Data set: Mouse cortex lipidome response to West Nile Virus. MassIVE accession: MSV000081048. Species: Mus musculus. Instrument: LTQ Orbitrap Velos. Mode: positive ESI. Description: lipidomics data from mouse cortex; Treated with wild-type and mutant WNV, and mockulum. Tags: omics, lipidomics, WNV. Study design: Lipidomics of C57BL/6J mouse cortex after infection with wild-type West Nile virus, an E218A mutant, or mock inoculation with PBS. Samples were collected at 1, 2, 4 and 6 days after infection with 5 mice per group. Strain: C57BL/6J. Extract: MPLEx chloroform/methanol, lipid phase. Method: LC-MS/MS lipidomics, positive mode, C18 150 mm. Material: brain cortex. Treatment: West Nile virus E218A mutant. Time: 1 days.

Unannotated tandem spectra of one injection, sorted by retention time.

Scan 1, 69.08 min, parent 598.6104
{"masses": [179.088, 212.176, 233.147, 261.114, 311.333, 312.097, 314.279, 515.387, 525.632, 542.185, 581.522], "heights": [37, 26, 39, 50, 59, 52, 100, 35, 32, 69, 68]}

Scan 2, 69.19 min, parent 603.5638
{"masses": [123.032, 165.172, 201.251, 247.239, 263.272, 265.241, 266.126, 319.297, 321.217, 323.330, 529.603, 557.932, 567.635, 585.636], "heights": [4, 7, 4, 20, 4, 100, 13, 7, 12, 6, 31, 4, 6, 42]}

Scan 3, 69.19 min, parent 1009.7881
{"masses": [124.999, 184.073, 185.076, 186.077], "heights": [5, 100, 19, 11]}

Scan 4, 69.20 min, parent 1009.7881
{"masses": [451.504, 819.283, 917.844, 925.961, 936.059, 946.209, 950.160, 950.882, 965.115, 972.877, 974.683, 991.065, 992.075, 992.836], "heights": [10, 14, 10, 10, 9, 12, 27, 8, 17, 31, 9, 68, 100, 12]}

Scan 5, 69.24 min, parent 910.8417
{"masses": [111.013, 143.105, 199.171, 241.215, 283.018, 349.164, 353.130, 383.364, 451.445, 479.481, 490.013, 522.371, 685.608, 850.868], "heights": [25, 25, 25, 39, 83, 21, 26, 28, 37, 100, 25, 26, 24, 76]}

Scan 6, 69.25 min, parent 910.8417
{"masses": [283.012, 417.334, 430.209, 453.418, 630.728, 650.609, 782.929, 823.573, 851.989, 855.019, 862.624, 875.756, 892.143, 893.127], "heights": [64, 39, 45, 33, 33, 93, 33, 64, 83, 48, 46, 35, 59, 100]}

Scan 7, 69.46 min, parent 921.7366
{"masses": [313.311, 465.396, 480.529, 493.473, 508.572, 521.489, 575.638, 576.562, 622.535, 776.517, 837.812, 860.948, 902.966, 904.965], "heights": [8, 10, 8, 13, 8, 17, 89, 100, 11, 9, 8, 8, 18, 20]}

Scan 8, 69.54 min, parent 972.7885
{"masses": [625.618, 626.641, 627.545, 650.544, 651.640, 939.750, 953.778, 954.833, 955.850], "heights": [32, 76, 83, 47, 45, 38, 38, 100, 91]}

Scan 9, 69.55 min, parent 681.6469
{"masses": [341.271, 395.256, 461.533, 559.474, 622.592, 625.280, 636.748, 649.429, 662.975, 663.703, 664.481, 665.621, 673.580, 681.639], "heights": [5, 4, 4, 4, 7, 15, 6, 6, 4, 25, 12, 4, 5, 100]}

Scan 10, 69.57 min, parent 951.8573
{"masses": [351.296, 621.514, 622.609, 623.625, 624.584, 645.518, 646.565, 647.584, 693.472, 694.583, 695.642, 932.933, 933.947, 934.938], "heights": [14, 37, 88, 100, 27, 65, 69, 37, 13, 52, 61, 11, 35, 16]}

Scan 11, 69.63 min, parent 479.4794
{"masses": [293.307, 387.393, 389.452, 405.417, 407.450, 425.446, 426.420, 461.312], "heights": [2, 5, 3, 19, 5, 100, 5, 3]}

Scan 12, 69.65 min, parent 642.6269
{"masses": [95.085, 143.869, 170.096, 171.100, 206.072, 207.076, 301.792, 437.492, 503.534, 558.477, 559.482, 590.558, 625.527, 633.513], "heights": [2, 2, 14, 4, 44, 17, 2, 4, 12, 17, 93, 2, 100, 2]}

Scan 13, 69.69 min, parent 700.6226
{"masses": [537.577, 602.749, 682.108, 682.855, 683.649, 684.408], "heights": [3, 3, 3, 12, 100, 4]}

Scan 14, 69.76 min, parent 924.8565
{"masses": [351.174, 597.528, 598.628, 599.563, 621.517, 622.527, 643.569, 644.451, 645.619, 646.605, 669.496, 670.513, 671.635, 907.972], "heights": [8, 45, 13, 7, 100, 28, 4, 6, 33, 12, 57, 19, 5, 5]}

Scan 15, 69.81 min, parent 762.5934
{"masses": [184.010, 185.031, 186.075, 577.571, 621.608, 744.035, 744.749], "heights": [100, 7, 2, 4, 4, 5, 10]}

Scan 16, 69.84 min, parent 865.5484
{"masses": [340.051, 403.298, 473.567, 491.497, 846.816, 848.311], "heights": [11, 2, 60, 100, 2, 20]}

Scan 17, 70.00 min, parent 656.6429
{"masses": [228.251, 241.226, 242.209, 243.280, 372.344, 411.476, 439.441, 451.525, 452.498, 453.453, 467.532, 480.721, 638.547, 639.525], "heights": [21, 47, 45, 14, 12, 11, 31, 34, 100, 85, 43, 17, 40, 67]}

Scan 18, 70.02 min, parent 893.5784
{"masses": [509.586, 511.618, 573.791, 682.620, 794.946, 833.784, 846.849, 850.007, 856.581, 857.971, 860.272, 866.132, 875.025, 876.076], "heights": [93, 31, 47, 27, 48, 30, 41, 29, 34, 45, 43, 34, 42, 100]}

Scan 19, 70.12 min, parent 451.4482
{"masses": [137.122, 195.212, 223.252, 283.135, 307.337, 361.274, 397.424, 398.383, 433.423], "heights": [2, 3, 2, 3, 4, 4, 100, 2, 4]}

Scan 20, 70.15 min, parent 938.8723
{"masses": [95.085, 163.041, 171.136, 213.185, 243.159, 332.724, 382.094, 476.759, 479.481, 493.499, 507.510, 675.710, 836.581, 901.267], "heights": [22, 21, 29, 27, 32, 21, 22, 20, 41, 28, 100, 22, 20, 21]}

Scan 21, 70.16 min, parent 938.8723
{"masses": [347.279, 469.439, 479.763, 493.499, 631.662, 682.030, 684.611, 777.824, 819.735, 879.725, 896.096, 920.121, 921.020, 921.935], "heights": [28, 23, 29, 21, 22, 51, 28, 46, 39, 28, 19, 100, 91, 70]}

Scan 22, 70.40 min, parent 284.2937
{"masses": [99.115, 121.014, 136.913, 150.137, 157.131, 164.174, 171.215, 172.127, 177.138, 229.160, 248.273, 249.313, 266.279, 267.302], "heights": [3, 6, 3, 6, 3, 3, 4, 3, 3, 13, 51, 6, 100, 13]}

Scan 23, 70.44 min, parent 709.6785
{"masses": [451.496, 467.327, 530.523, 537.522, 589.623, 612.839, 633.625, 649.461, 663.864, 664.500, 665.244, 691.644, 692.645, 693.551], "heights": [2, 2, 3, 2, 2, 3, 2, 3, 15, 100, 3, 15, 10, 5]}

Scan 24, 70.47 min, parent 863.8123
{"masses": [239.133, 373.430, 437.744, 536.277, 543.475, 577.594, 579.699, 581.679, 611.381, 626.093, 629.630, 721.596, 780.828, 826.892], "heights": [28, 72, 44, 49, 61, 46, 100, 46, 69, 34, 55, 100, 51, 61]}

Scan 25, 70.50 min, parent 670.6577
{"masses": [227.203, 228.257, 255.224, 256.196, 452.480, 453.485, 466.528, 467.478, 479.560, 480.530, 481.505, 573.553, 652.673, 653.562], "heights": [27, 26, 25, 29, 49, 70, 31, 23, 18, 63, 100, 15, 42, 42]}

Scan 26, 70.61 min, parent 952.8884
{"masses": [507.571, 605.413, 625.579, 645.592, 649.534, 650.286, 651.752, 669.431, 671.704, 697.558, 933.943, 934.965, 935.926, 942.934], "heights": [9, 9, 53, 24, 100, 9, 7, 52, 23, 16, 9, 36, 38, 9]}

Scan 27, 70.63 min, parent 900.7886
{"masses": [287.218, 288.230, 553.613, 577.581, 578.563, 579.546, 599.515, 600.549, 601.535, 625.574, 626.595, 627.641, 865.728, 883.756], "heights": [5, 4, 4, 27, 80, 76, 4, 12, 13, 4, 13, 16, 6, 100]}

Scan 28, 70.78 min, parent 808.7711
{"masses": [424.500, 552.877, 616.101, 628.748, 630.668, 646.623, 700.734, 721.561, 749.699, 750.994, 773.052, 790.928, 791.718, 808.763], "heights": [9, 4, 3, 41, 26, 44, 4, 5, 4, 8, 7, 31, 4, 100]}

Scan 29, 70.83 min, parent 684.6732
{"masses": [269.239, 270.252, 297.298, 298.219, 299.238, 355.199, 424.402, 425.416, 429.073, 430.088, 438.432, 452.508, 666.625, 667.621], "heights": [34, 33, 40, 78, 34, 25, 91, 88, 100, 83, 29, 54, 54, 86]}

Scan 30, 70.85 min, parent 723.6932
{"masses": [361.385, 364.323, 580.527, 599.705, 600.617, 625.640, 663.431, 664.517, 679.095, 679.730, 681.603, 705.594, 706.552, 707.585], "heights": [11, 31, 13, 32, 12, 34, 9, 10, 10, 15, 25, 62, 100, 17]}

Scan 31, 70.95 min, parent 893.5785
{"masses": [403.492, 501.546, 519.604, 545.603, 635.763, 637.482, 650.657, 665.426, 808.743, 810.074, 832.632, 865.193, 875.883, 876.579], "heights": [16, 100, 62, 10, 6, 10, 9, 9, 10, 7, 12, 6, 26, 11]}

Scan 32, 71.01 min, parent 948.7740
{"masses": [451.348, 465.507, 521.639, 535.640, 603.701, 627.574, 763.577, 888.916, 892.935, 903.924, 905.907, 913.142, 931.003, 931.880], "heights": [25, 56, 43, 47, 47, 21, 44, 24, 28, 20, 22, 37, 86, 100]}

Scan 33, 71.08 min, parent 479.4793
{"masses": [195.121, 205.206, 237.288, 269.184, 387.411, 389.450, 405.445, 407.492, 425.438, 426.494, 461.510, 462.429], "heights": [2, 2, 3, 2, 4, 6, 16, 8, 100, 7, 4, 3]}

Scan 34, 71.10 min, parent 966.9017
{"masses": [312.052, 447.652, 563.727, 684.193, 709.411, 710.580, 868.892, 879.268, 906.877, 910.947, 924.163, 948.264, 949.028, 949.993], "heights": [8, 8, 10, 13, 22, 40, 12, 16, 40, 10, 12, 15, 100, 39]}

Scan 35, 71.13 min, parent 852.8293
{"masses": [341.122, 366.341, 474.710, 599.617, 600.287, 693.888, 766.102, 767.629, 787.695, 806.863, 809.735, 816.810, 834.889, 841.675], "heights": [39, 42, 38, 44, 48, 39, 38, 66, 41, 30, 45, 43, 100, 53]}

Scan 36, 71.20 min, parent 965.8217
{"masses": [311.239, 656.642, 657.603, 681.555, 709.536, 760.054, 830.977, 833.992, 878.589, 880.914, 909.814, 922.038, 947.422, 948.260], "heights": [100, 43, 30, 32, 49, 25, 27, 25, 32, 24, 23, 28, 85, 67]}

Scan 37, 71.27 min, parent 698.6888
{"masses": [284.263, 311.289, 312.318, 313.294, 423.484, 424.515, 425.437, 439.535, 452.435, 453.456, 601.607, 680.646, 681.673, 682.653], "heights": [29, 31, 36, 29, 32, 64, 54, 26, 42, 54, 35, 28, 100, 54]}

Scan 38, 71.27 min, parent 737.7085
{"masses": [111.877, 124.999, 184.073, 185.076, 186.077, 216.057, 247.190, 264.120, 298.330, 467.013, 547.246, 615.643], "heights": [3, 4, 100, 34, 28, 2, 2, 2, 3, 2, 2, 2]}

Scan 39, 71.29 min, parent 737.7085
{"masses": [185.024, 295.348, 345.215, 348.319, 529.704, 551.633, 574.787, 593.618, 597.567, 678.662, 688.653, 711.953, 719.971, 720.690], "heights": [25, 11, 21, 16, 14, 14, 13, 12, 24, 35, 17, 18, 44, 100]}

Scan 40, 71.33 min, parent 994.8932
{"masses": [451.529, 479.563, 493.505, 525.511, 539.593, 553.594, 581.664, 749.694, 833.802, 875.911, 912.951, 977.050, 977.921, 978.940], "heights": [43, 93, 52, 35, 28, 100, 44, 30, 29, 33, 30, 61, 35, 42]}

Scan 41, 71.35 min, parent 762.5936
{"masses": [184.007, 185.023, 378.440, 577.648, 688.716, 719.740, 744.765, 745.492], "heights": [100, 10, 2, 2, 3, 3, 9, 4]}

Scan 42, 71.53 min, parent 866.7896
{"masses": [467.656, 497.434, 508.610, 535.693, 536.667, 538.691, 592.530, 609.589, 614.642, 708.698, 725.101, 822.876, 824.904, 849.018], "heights": [30, 38, 35, 54, 47, 65, 24, 29, 29, 36, 34, 21, 71, 100]}

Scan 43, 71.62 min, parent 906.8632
{"masses": [597.649, 599.547, 601.465, 602.620, 603.640, 605.713, 621.599, 622.599, 623.634, 625.545, 627.592, 649.649, 650.537, 651.690], "heights": [7, 7, 12, 26, 10, 8, 23, 33, 13, 100, 8, 10, 28, 13]}

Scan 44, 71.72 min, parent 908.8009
{"masses": [599.626, 600.702, 601.628, 602.598, 623.534, 624.511, 625.574, 626.576, 627.605, 628.631, 651.536, 652.535, 890.895, 908.809], "heights": [2, 3, 7, 5, 10, 10, 9, 13, 6, 3, 6, 5, 3, 100]}

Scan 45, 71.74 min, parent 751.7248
{"masses": [361.183, 364.290, 389.373, 392.370, 489.420, 569.446, 611.627, 638.702, 653.740, 693.036, 709.616, 718.554, 734.794, 735.735], "heights": [26, 100, 41, 77, 10, 6, 25, 7, 6, 6, 20, 6, 45, 9]}

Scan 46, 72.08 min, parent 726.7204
{"masses": [264.268, 284.265, 311.293, 312.296, 313.300, 340.327, 341.331, 363.287, 424.426, 425.426, 452.456, 453.457, 480.488, 546.526], "heights": [88, 31, 46, 57, 32, 44, 39, 100, 60, 42, 55, 77, 30, 42]}

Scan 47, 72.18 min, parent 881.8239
{"masses": [552.537, 553.628, 577.588, 578.579, 579.606, 580.584, 581.582, 582.601, 605.605, 606.579, 607.585, 608.604, 863.812, 864.844], "heights": [6, 9, 10, 41, 88, 100, 83, 72, 5, 27, 58, 44, 13, 31]}

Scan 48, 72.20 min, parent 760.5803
{"masses": [183.995, 504.451, 741.923, 742.679], "heights": [100, 2, 4, 3]}

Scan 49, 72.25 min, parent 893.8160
{"masses": [453.528, 466.503, 479.498, 481.507, 494.492, 507.556, 509.444, 521.838, 522.660, 537.608, 635.650, 663.660, 876.767, 877.852], "heights": [12, 11, 19, 10, 13, 17, 15, 12, 10, 14, 19, 9, 20, 100]}

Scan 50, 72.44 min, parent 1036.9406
{"masses": [395.407, 451.435, 479.549, 507.559, 535.630, 595.502, 651.656, 707.744, 749.813, 791.855, 954.980, 1018.393, 1019.068, 1020.210], "heights": [36, 60, 56, 59, 35, 35, 54, 47, 45, 55, 44, 68, 100, 46]}

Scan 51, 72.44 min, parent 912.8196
{"masses": [180.782, 223.958, 236.238, 264.264, 328.964, 349.872, 383.055, 438.959, 444.669, 449.652, 648.668, 654.423, 832.494, 851.313], "heights": [53, 57, 64, 100, 57, 66, 54, 53, 48, 51, 80, 60, 58, 60]}

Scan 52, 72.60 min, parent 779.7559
{"masses": [390.477, 393.356, 394.270, 411.150, 520.372, 635.400, 638.519, 681.726, 724.062, 736.338, 743.734, 753.903, 761.796, 762.770], "heights": [4, 3, 9, 100, 4, 4, 10, 4, 4, 5, 4, 4, 11, 8]}

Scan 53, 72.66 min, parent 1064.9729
{"masses": [466.527, 543.736, 588.116, 595.628, 651.717, 660.802, 808.573, 839.157, 968.316, 977.142, 1008.146, 1044.017, 1047.191, 1048.058], "heights": [11, 7, 15, 10, 7, 6, 7, 7, 12, 10, 16, 10, 100, 14]}

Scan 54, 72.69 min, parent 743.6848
{"masses": [707.653, 725.741], "heights": [20, 100]}

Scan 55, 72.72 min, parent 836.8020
{"masses": [90.971, 153.956, 163.104, 184.073, 185.076, 237.910, 287.129, 294.269, 332.977, 557.901, 638.224, 678.961, 751.915], "heights": [3, 4, 5, 100, 12, 4, 4, 4, 4, 4, 5, 5, 5]}

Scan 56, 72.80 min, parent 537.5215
{"masses": [183.179, 281.299, 282.288, 297.282, 305.329, 399.334, 447.366, 477.238, 482.278, 483.719, 492.496, 504.052, 519.394, 520.309], "heights": [12, 92, 22, 14, 10, 10, 16, 17, 18, 12, 13, 40, 100, 58]}

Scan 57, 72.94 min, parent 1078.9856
{"masses": [507.754, 551.682, 590.789, 807.745, 896.004, 978.913, 1018.953, 1021.051, 1034.319, 1049.299, 1050.334, 1050.971, 1061.077, 1062.115], "heights": [30, 29, 26, 26, 23, 41, 45, 28, 28, 87, 40, 23, 100, 30]}

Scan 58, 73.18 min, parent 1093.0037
{"masses": [556.039, 800.899, 906.851, 949.084, 1011.156, 1033.152, 1034.916, 1037.017, 1046.998, 1048.366, 1050.155, 1055.238, 1075.182, 1076.246], "heights": [24, 13, 11, 19, 12, 21, 16, 30, 41, 38, 31, 21, 100, 25]}

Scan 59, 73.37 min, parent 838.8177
{"masses": [184.073, 237.993, 247.230, 303.142, 397.406, 458.662, 537.352, 555.126, 612.216, 623.566, 637.640, 741.984, 788.939, 810.784], "heights": [100, 6, 6, 5, 5, 5, 5, 5, 5, 5, 5, 6, 6, 5]}

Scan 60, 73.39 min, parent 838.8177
{"masses": [183.989, 572.539, 616.820, 654.063, 660.711, 690.408, 697.646, 761.458, 764.571, 791.707, 796.261, 810.933, 820.849, 821.761], "heights": [33, 32, 43, 17, 16, 15, 30, 33, 15, 45, 21, 26, 100, 25]}

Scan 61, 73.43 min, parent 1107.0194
{"masses": [283.246, 590.661, 636.758, 744.782, 791.639, 793.875, 956.629, 1048.871, 1061.284, 1063.293, 1064.026, 1067.313, 1089.121, 1090.178], "heights": [10, 16, 12, 16, 16, 14, 11, 13, 14, 12, 14, 13, 100, 12]}

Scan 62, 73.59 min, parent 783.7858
{"masses": [183.978, 185.096, 599.608, 600.821, 601.673, 603.780, 621.645, 702.643, 711.821, 723.912, 724.655, 727.641, 765.628, 766.918], "heights": [61, 7, 7, 20, 6, 9, 11, 4, 6, 22, 100, 5, 16, 9]}

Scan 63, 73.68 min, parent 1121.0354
{"masses": [470.379, 729.880, 763.852, 777.950, 805.805, 979.245, 1059.197, 1066.201, 1077.699, 1092.257, 1093.348, 1102.098, 1102.981, 1104.155], "heights": [25, 36, 34, 32, 31, 29, 26, 34, 41, 86, 63, 40, 54, 100]}

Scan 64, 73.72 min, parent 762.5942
{"masses": [183.959, 185.009, 185.924, 378.381, 506.231, 577.557, 621.582, 663.483, 744.725, 745.742], "heights": [100, 9, 5, 2, 2, 2, 3, 4, 8, 15]}

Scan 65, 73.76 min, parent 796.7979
{"masses": [326.340, 353.406, 354.426, 381.414, 382.413, 396.429, 410.404, 424.459, 452.449, 453.480, 480.513, 481.566, 655.587, 779.825], "heights": [19, 19, 35, 26, 23, 17, 22, 17, 22, 27, 36, 28, 100, 19]}

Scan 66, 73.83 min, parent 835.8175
{"masses": [184.099, 439.372, 503.683, 551.414, 583.487, 627.611, 694.540, 753.845, 775.578, 776.474, 777.316, 798.095, 817.625, 818.839], "heights": [100, 16, 18, 17, 16, 14, 24, 14, 30, 30, 37, 16, 32, 22]}

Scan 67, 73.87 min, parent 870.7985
{"masses": [184.076, 423.399, 434.686, 451.413, 457.526, 485.488, 513.561, 569.723, 760.955, 765.942, 811.774, 813.005, 852.749, 853.762], "heights": [16, 12, 9, 22, 46, 31, 13, 11, 12, 11, 20, 13, 100, 14]}

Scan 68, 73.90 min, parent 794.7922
{"masses": [297.307, 311.304, 325.359, 326.369, 353.347, 354.353, 382.400, 409.451, 479.552, 507.558, 508.612, 522.792, 535.709, 536.634], "heights": [28, 23, 25, 36, 45, 37, 24, 16, 19, 55, 100, 23, 25, 69]}

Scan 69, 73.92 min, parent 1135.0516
{"masses": [381.200, 721.950, 749.859, 822.966, 867.867, 1014.572, 1075.172, 1077.955, 1079.154, 1083.980, 1087.414, 1088.356, 1102.128, 1117.271], "heights": [31, 17, 24, 14, 18, 13, 17, 23, 100, 21, 27, 13, 16, 84]}

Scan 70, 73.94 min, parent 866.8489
{"masses": [249.164, 258.139, 537.614, 613.787, 681.812, 683.632, 704.542, 754.691, 782.741, 807.143, 807.756, 839.543, 848.921, 849.840], "heights": [7, 11, 7, 8, 10, 100, 16, 12, 32, 32, 38, 10, 33, 34]}

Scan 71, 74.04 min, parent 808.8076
{"masses": [367.337, 368.306, 395.407, 396.355, 423.405, 424.481, 438.474, 451.481, 452.519, 466.462, 479.511, 480.531, 507.578, 792.857], "heights": [40, 36, 42, 62, 97, 100, 18, 53, 87, 16, 60, 74, 18, 16]}

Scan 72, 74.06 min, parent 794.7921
{"masses": [264.262, 382.341, 479.550, 611.515, 614.719, 632.816, 651.723, 652.575, 653.688, 710.783, 752.801, 759.021, 759.990, 776.970], "heights": [55, 10, 11, 8, 100, 68, 14, 18, 49, 9, 15, 9, 9, 26]}

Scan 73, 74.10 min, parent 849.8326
{"masses": [232.162, 425.368, 495.436, 496.922, 515.280, 580.782, 591.607, 667.365, 755.653, 758.018, 804.650, 813.408, 820.238, 831.969], "heights": [13, 9, 12, 7, 18, 11, 9, 8, 13, 20, 15, 17, 10, 100]}

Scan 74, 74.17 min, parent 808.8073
{"masses": [184.057, 339.362, 367.352, 423.498, 451.445, 479.555, 493.533, 506.364, 507.615, 535.650, 563.601, 749.693, 766.960, 790.884], "heights": [26, 56, 39, 43, 28, 92, 37, 19, 100, 19, 14, 31, 24, 21]}

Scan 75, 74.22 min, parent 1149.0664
{"masses": [409.322, 423.439, 451.491, 679.645, 735.536, 835.844, 847.766, 1089.382, 1103.238, 1104.493, 1108.514, 1131.240, 1132.146, 1133.528], "heights": [18, 15, 25, 40, 15, 14, 23, 26, 14, 21, 38, 100, 19, 21]}

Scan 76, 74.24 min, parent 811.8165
{"masses": [184.052, 185.059, 235.114, 524.604, 630.638, 631.711, 649.754, 713.651, 727.765, 751.485, 752.615, 781.399, 793.799, 794.675], "heights": [100, 8, 5, 6, 8, 22, 14, 11, 4, 6, 44, 7, 18, 26]}

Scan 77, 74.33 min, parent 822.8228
{"masses": [353.309, 382.413, 410.408, 424.428, 438.437, 451.476, 452.550, 465.496, 479.516, 480.517, 494.553, 507.490, 508.579, 822.821], "heights": [58, 49, 42, 55, 48, 59, 67, 44, 68, 100, 42, 52, 73, 48]}

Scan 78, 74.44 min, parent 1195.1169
{"masses": [615.661, 714.687, 848.916, 850.744, 893.921, 918.618, 1066.049, 1110.433, 1134.358, 1154.337, 1163.410, 1168.526, 1178.404, 1179.232], "heights": [39, 27, 20, 25, 24, 28, 24, 22, 21, 30, 27, 27, 82, 100]}

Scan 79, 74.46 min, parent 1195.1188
{"masses": [407.481, 547.739, 620.856, 629.609, 675.544, 730.642, 785.465, 822.404, 849.887, 1107.024, 1149.041, 1166.401, 1177.325, 1178.268], "heights": [14, 17, 14, 11, 20, 14, 12, 27, 69, 13, 21, 14, 89, 100]}

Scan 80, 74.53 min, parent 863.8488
{"masses": [466.445, 541.460, 563.426, 607.797, 663.412, 775.938, 776.719, 806.011, 813.576, 827.920, 828.810, 840.994, 845.733, 846.945], "heights": [53, 72, 81, 71, 51, 63, 74, 53, 52, 59, 81, 100, 66, 97]}

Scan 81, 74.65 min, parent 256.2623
{"masses": [123.135, 153.187, 156.185, 169.208, 196.192, 198.128, 198.788, 200.113, 210.214, 214.128, 220.184, 237.206, 238.146, 239.218], "heights": [5, 4, 6, 4, 20, 4, 3, 3, 10, 6, 14, 3, 100, 39]}

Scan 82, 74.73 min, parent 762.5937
{"masses": [184.005, 185.118, 186.048, 378.381, 524.501, 577.608, 663.510, 719.497, 744.589, 745.706], "heights": [100, 8, 2, 3, 2, 4, 2, 2, 6, 15]}

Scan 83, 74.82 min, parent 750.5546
{"masses": [361.277, 364.218, 365.214, 366.236, 386.352, 387.440, 390.205, 609.631, 652.508, 657.832, 692.579, 731.607, 732.667, 733.784], "heights": [23, 52, 39, 30, 24, 19, 100, 99, 10, 8, 15, 9, 73, 36]}

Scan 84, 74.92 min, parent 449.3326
{"masses": [141.096, 195.101, 289.060, 290.199, 291.133, 307.243, 308.243, 386.407, 389.435, 391.340, 393.446, 403.454, 431.382, 432.433], "heights": [22, 6, 15, 47, 21, 8, 7, 7, 32, 9, 6, 7, 100, 12]}

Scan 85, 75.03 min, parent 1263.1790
{"masses": [519.872, 827.048, 960.053, 1130.426, 1161.245, 1201.364, 1202.417, 1203.294, 1205.278, 1221.506, 1232.509, 1244.427, 1245.347, 1246.168], "heights": [30, 21, 35, 24, 25, 20, 28, 25, 24, 90, 29, 46, 100, 22]}

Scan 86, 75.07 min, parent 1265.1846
{"masses": [274.260, 299.164, 333.321, 439.532, 464.434, 729.561, 750.782, 894.107, 1209.274, 1218.135, 1229.407, 1246.427, 1247.380, 1248.283], "heights": [9, 9, 10, 9, 9, 12, 18, 9, 9, 11, 22, 15, 14, 100]}

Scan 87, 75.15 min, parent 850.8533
{"masses": [353.388, 381.227, 465.546, 479.535, 493.596, 507.605, 521.547, 535.575, 549.581, 551.648, 563.743, 577.508, 832.905, 833.778], "heights": [58, 38, 31, 100, 33, 92, 40, 68, 38, 37, 29, 26, 35, 50]}

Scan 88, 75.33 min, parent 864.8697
{"masses": [367.430, 395.390, 396.364, 423.484, 424.391, 479.506, 480.449, 507.581, 508.567, 522.684, 536.696, 683.563, 807.418, 848.299], "heights": [46, 43, 40, 53, 34, 56, 69, 49, 100, 41, 44, 59, 32, 78]}

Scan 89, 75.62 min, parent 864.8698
{"masses": [395.367, 479.573, 507.620, 523.437, 535.576, 651.364, 679.672, 734.541, 791.450, 805.658, 814.738, 820.848, 846.540, 847.408], "heights": [86, 76, 53, 40, 32, 35, 51, 40, 43, 37, 35, 30, 35, 100]}

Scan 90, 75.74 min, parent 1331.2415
{"masses": [327.299, 408.316, 531.542, 552.653, 557.546, 850.845, 886.845, 915.080, 986.998, 1037.051, 1095.743, 1110.957, 1233.045, 1315.297], "heights": [6, 5, 4, 4, 4, 5, 6, 4, 4, 5, 4, 4, 5, 100]}

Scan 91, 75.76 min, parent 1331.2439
{"masses": [381.468, 741.774, 753.520, 820.912, 903.019, 953.837, 960.212, 1244.040, 1273.402, 1274.364, 1281.480, 1286.184, 1312.284, 1314.264], "heights": [18, 5, 8, 10, 9, 11, 17, 9, 42, 30, 10, 6, 59, 100]}
